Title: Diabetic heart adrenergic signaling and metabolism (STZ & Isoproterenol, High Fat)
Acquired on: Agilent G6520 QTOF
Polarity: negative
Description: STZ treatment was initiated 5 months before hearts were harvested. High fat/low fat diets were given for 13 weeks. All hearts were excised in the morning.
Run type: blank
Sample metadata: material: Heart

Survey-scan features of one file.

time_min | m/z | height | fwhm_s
10.25 | 1144.140 | 3.7e3 | 62
10.25 | 966.272 | 3.4e3 | 59
10.25 | 942.300 | 2.7e3 | 28
10.27 | 768.419 | 2.6e3 | 37
10.27 | 880.342 | 2.5e3 | 57
10.27 | 976.257 | 2.0e3 | 58
10.27 | 1092.173 | 1.7e3 | 56
10.29 | 649.505 | 4.3e3 | 61
10.29 | 740.434 | 3.9e3 | 58
10.29 | 650.507 | 3.3e3 | 43
10.29 | 1084.186 | 2.6e3 | 67
10.29 | 590.594 | 2.0e3 | 9
10.29 | 374.933 | 1.5e3 | 52
10.29 | 1036.211 | 1.5e3 | 52
10.29 | 996.254 | 1.5e3 | 35
10.29 | 592.590 | 1.4e3 | 6
10.30 | 972.263 | 5.9e3 | 65
10.30 | 850.359 | 4.4e3 | 67
10.30 | 823.377 | 4.0e3 | 59
10.30 | 998.255 | 3.1e3 | 55
10.30 | 1089.179 | 2.3e3 | 63
10.30 | 791.426 | 2.2e3 | 63
10.30 | 776.460 | 2.0e3 | 9
10.30 | 1003.241 | 1.5e3 | 42
10.32 | 677.485 | 4.5e3 | 59
10.32 | 797.396 | 3.0e3 | 66
10.32 | 1057.206 | 2.6e3 | 56
10.32 | 1116.163 | 2.5e3 | 48
10.32 | 646.523 | 2.2e3 | 6
10.32 | 848.366 | 1.8e3 | 68
10.32 | 768.508 | 1.7e3 | 22
10.32 | 190.986 | 1.5e3 | 31
10.33 | 648.510 | 5.0e3 | 45
10.33 | 884.341 | 3.4e3 | 49
10.33 | 1090.176 | 2.9e3 | 53
10.33 | 802.385 | 2.4e3 | 51
10.33 | 214.012 | 2.1e3 | 8
10.33 | 250.956 | 1.6e3 | 19
10.35 | 881.335 | 4.0e3 | 55
10.35 | 764.424 | 3.9e3 | 44
10.35 | 682.477 | 3.8e3 | 56
10.35 | 1119.158 | 2.0e3 | 42
10.35 | 134.907 | 1.9e3 | 15
10.35 | 1143.145 | 1.9e3 | 55
10.35 | 1055.210 | 1.7e3 | 60
10.37 | 910.312 | 5.4e3 | 65
10.37 | 1032.218 | 4.2e3 | 67
10.37 | 974.261 | 3.7e3 | 61
10.37 | 942.293 | 3.4e3 | 37
10.37 | 1024.230 | 3.0e3 | 63
10.37 | 1147.138 | 3.0e3 | 53
10.38 | 856.348 | 4.3e3 | 60
10.38 | 827.374 | 2.1e3 | 59
10.38 | 271.965 | 1.6e3 | 43
10.40 | 96.916 | 4.5e3 | 95
10.40 | 824.377 | 4.2e3 | 35
10.40 | 767.417 | 3.8e3 | 56
10.40 | 822.382 | 3.2e3 | 57
10.40 | 885.332 | 2.5e3 | 56
10.40 | 621.525 | 2.1e3 | 56
10.40 | 1142.144 | 1.9e3 | 60
10.40 | 684.474 | 1.9e3 | 49
10.42 | 674.489 | 5.4e3 | 62
10.42 | 258.908 | 4.0e3 | 63
10.42 | 647.508 | 3.7e3 | 63
10.42 | 821.381 | 2.5e3 | 65
10.42 | 392.945 | 2.2e3 | 29
10.42 | 590.578 | 1.6e3 | 7
10.43 | 1026.226 | 5.7e3 | 64
10.43 | 617.531 | 1.8e3 | 61
10.45 | 646.510 | 2.5e3 | 29
10.47 | 1088.179 | 4.5e3 | 57
10.47 | 681.480 | 1.8e3 | 60
10.47 | 589.550 | 1.5e3 | 47
10.47 | 591.548 | 1.4e3 | 50
10.48 | 675.488 | 2.5e3 | 66
10.48 | 568.561 | 1.4e3 | 48
10.48 | 626.518 | 1.4e3 | 48
10.50 | 450.649 | 1.6e3 | 47
10.50 | 1150.129 | 1.5e3 | 34
10.52 | 765.419 | 4.3e3 | 64
10.52 | 1034.214 | 2.4e3 | 63
10.52 | 198.944 | 2.1e3 | 44
10.53 | 388.697 | 3.9e3 | 54
10.53 | 590.556 | 1.8e3 | 17
10.57 | 800.388 | 5.5e3 | 55
10.57 | 826.372 | 2.6e3 | 24
10.57 | 614.536 | 2.3e3 | 41
10.57 | 959.945 | 1.8e3 | 144
10.58 | 448.651 | 4.9e3 | 51
10.58 | 651.501 | 2.4e3 | 51
10.58 | 390.694 | 1.3e3 | 44
10.60 | 566.562 | 4.7e3 | 53
10.60 | 382.706 | 3.4e3 | 52
10.60 | 742.433 | 1.9e3 | 54
10.60 | 769.413 | 1.5e3 | 57
10.62 | 832.466 | 2.0e3 | 44
10.62 | 314.969 | 1.6e3 | 64
10.63 | 236.994 | 1.5e3 | 37
10.65 | 330.740 | 6.0e3 | 54
10.68 | 767.516 | 4.1e3 | 230
10.68 | 627.353 | 1.7e3 | 8
10.70 | 624.519 | 3.2e3 | 55
10.70 | 539.229 | 3.0e3 | 9
10.72 | 556.578 | 5.4e3 | 56
10.73 | 508.605 | 3.0e3 | 53
10.73 | 274.780 | 2.8e3 | 45
10.75 | 269.967 | 2.4e3 | 64
10.75 | 252.953 | 1.6e3 | 29
10.75 | 271.970 | 1.5e3 | 9
10.75 | 810.370 | 1.4e3 | 48
10.77 | 212.829 | 5.1e3 | 58
10.77 | 943.296 | 1.5e3 | 12
10.77 | 812.369 | 1.4e3 | 42
10.78 | 392.944 | 2.1e3 | 17
10.78 | 332.737 | 2.0e3 | 49
10.80 | 768.519 | 1.5e3 | 17
10.80 | 576.544 | 1.5e3 | 36
10.80 | 613.337 | 1.4e3 | 9
10.80 | 247.029 | 1.3e3 | 10
10.80 | 776.521 | 1.3e3 | 8
10.82 | 666.334 | 2.9e3 | 15
10.82 | 824.463 | 2.8e3 | 39
10.83 | 168.069 | 3.6e3 | 12
10.83 | 595.300 | 2.3e3 | 14
10.83 | 368.978 | 2.0e3 | 21
10.83 | 271.967 | 1.7e3 | 25
10.83 | 298.977 | 1.6e3 | 8
10.83 | 997.248 | 1.6e3 | 11
10.88 | 541.246 | 3.7e3 | 12
10.92 | 550.619 | 3.6e3 | 4
10.92 | 492.662 | 3.5e3 | 4
10.92 | 248.827 | 3.1e3 | 6
10.92 | 548.623 | 3.0e3 | 4
10.92 | 490.664 | 2.9e3 | 4
10.92 | 608.574 | 2.8e3 | 4
10.92 | 432.708 | 2.5e3 | 4
10.92 | 252.821 | 2.3e3 | 6
10.92 | 218.092 | 2.1e3 | 9
10.92 | 552.617 | 2.0e3 | 4
10.92 | 494.659 | 1.8e3 | 4
10.92 | 486.646 | 1.8e3 | 4
10.92 | 204.931 | 1.7e3 | 5
10.92 | 426.693 | 1.5e3 | 5
10.92 | 376.748 | 1.4e3 | 4
10.93 | 338.923 | 4.9e3 | 4
10.93 | 316.941 | 4.1e3 | 5
10.93 | 198.883 | 4.1e3 | 9
10.93 | 316.793 | 4.0e3 | 5
10.93 | 314.796 | 3.6e3 | 7
10.93 | 340.921 | 3.4e3 | 5
10.93 | 318.939 | 3.0e3 | 6
10.93 | 372.993 | 2.9e3 | 6
10.93 | 428.954 | 2.8e3 | 5
10.93 | 284.870 | 2.8e3 | 5
10.93 | 483.006 | 2.7e3 | 4
10.93 | 434.706 | 2.5e3 | 4
10.93 | 472.700 | 2.5e3 | 4
10.93 | 532.655 | 2.4e3 | 4
10.93 | 318.791 | 2.4e3 | 5
10.93 | 370.847 | 2.2e3 | 5
10.93 | 536.670 | 2.1e3 | 4
10.93 | 450.934 | 2.1e3 | 5
10.93 | 260.833 | 2.1e3 | 6
10.93 | 430.951 | 1.8e3 | 4
10.93 | 398.879 | 1.8e3 | 3
10.93 | 414.742 | 1.8e3 | 4
10.93 | 396.882 | 1.6e3 | 5
10.93 | 430.710 | 1.5e3 | 5
10.93 | 143.044 | 1.4e3 | 10
10.93 | 372.753 | 1.4e3 | 4
10.93 | 172.086 | 1.3e3 | 6
10.95 | 228.910 | 5.9e3 | 5
10.95 | 282.964 | 5.8e3 | 7
10.95 | 425.049 | 5.7e3 | 5
10.95 | 215.043 | 4.7e3 | 7
10.95 | 447.030 | 4.3e3 | 5
10.95 | 216.046 | 4.2e3 | 9
10.95 | 422.903 | 3.9e3 | 5
10.95 | 181.040 | 3.8e3 | 8
10.95 | 260.982 | 3.8e3 | 8
10.95 | 116.021 | 3.2e3 | 7
10.95 | 170.953 | 3.2e3 | 9
10.95 | 397.056 | 2.9e3 | 5
10.95 | 424.901 | 2.6e3 | 5
10.95 | 394.973 | 2.5e3 | 5
10.95 | 531.009 | 2.4e3 | 4
10.95 | 478.716 | 2.1e3 | 4
10.95 | 287.044 | 1.7e3 | 7
10.95 | 200.052 | 1.6e3 | 8
10.95 | 420.760 | 1.6e3 | 5
10.95 | 267.920 | 1.3e3 | 6
10.96 | 306.990 | 5.5e3 | 5
10.96 | 476.958 | 4.2e3 | 5
10.96 | 386.928 | 3.8e3 | 9
10.96 | 332.874 | 3.2e3 | 6
10.96 | 312.891 | 3.2e3 | 6
10.96 | 302.949 | 3.2e3 | 5
10.96 | 210.945 | 3.1e3 | 7
10.96 | 283.026 | 3.0e3 | 8
